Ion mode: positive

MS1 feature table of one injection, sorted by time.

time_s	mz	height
885	113.965	8.8e0
885	295.893	4.1e0
886	539.190	3.3e1
886	487.367	6.1e0
886	498.495	6.1e0
886	167.984	5.1e0
886	521.495	4.1e0
887	145.956	3.0e1
887	302.985	1.2e1
887	641.135	1.0e1
887	182.190	8.4e0
887	525.532	5.1e0
887	468.445	1.2e1
887	154.973	9.1e0
888	618.607	1.0e1
888	100.956	8.1e0
888	493.453	9.1e0
888	185.987	8.1e0
888	290.617	8.1e0
889	568.575	1.3e1
889	149.024	1.1e1
889	548.522	1.2e1
889	542.197	1.0e1
890	448.252	2.4e1
890	483.284	8.1e0
890	687.119	8.1e0
890	102.510	6.5e0
890	171.149	6.1e0
890	467.282	2.0e1
891	245.885	3.6e1
891	102.128	1.5e1
891	588.543	1.0e1
891	541.195	2.9e1
891	286.913	2.1e1
892	142.995	2.8e1
892	115.964	2.7e1
892	270.097	1.9e1
892	338.340	1.8e1
892	117.963	1.1e1
892	290.614	9.1e0
892	502.444	8.5e0
893	113.967	1.1e1
893	101.967	1.0e1
893	282.283	2.2e1
893	520.490	1.9e1
893	215.894	6.1e0
894	505.260	3.4e1
894	551.524	7.8e0
894	541.203	2.6e1
894	590.557	1.3e1
894	639.136	1.2e1
894	506.255	1.1e1
894	137.961	9.1e0
894	533.498	7.1e0
895	178.993	6.1e0
896	539.211	2.5e1
896	161.978	1.1e1
896	640.593	1.0e1
896	448.277	9.9e0
896	652.658	9.1e0
896	670.628	7.1e0
896	131.532	6.1e0
897	534.508	2.1e1
897	646.633	1.4e1
897	640.156	1.2e1
897	664.654	1.1e1
898	165.995	2.7e1
898	566.560	1.7e1
898	111.693	8.1e0
898	504.471	6.2e0
898	144.986	3.8e1
898	566.576	1.6e1
898	548.519	1.5e1
898	273.177	1.0e1
898	675.640	6.1e0
899	484.492	1.2e1
899	644.614	1.1e1
899	145.957	4.3e1
899	223.992	4.3e1
899	146.982	1.9e1
899	178.988	9.1e0
899	535.487	7.1e0
900	594.600	2.0e1
900	510.495	1.9e1
900	137.966	1.5e1
900	574.518	1.3e1
900	112.903	9.7e0
900	102.128	9.4e0
900	542.195	7.5e0
900	580.199	7.1e0
900	520.486	1.7e1
900	638.300	5.1e0
901	636.655	1.9e1
901	140.960	1.5e1
901	466.422	1.1e1
901	240.878	7.8e0
902	142.990	3.8e1
902	494.818	1.9e1
902	646.623	1.7e1
902	568.583	1.6e1
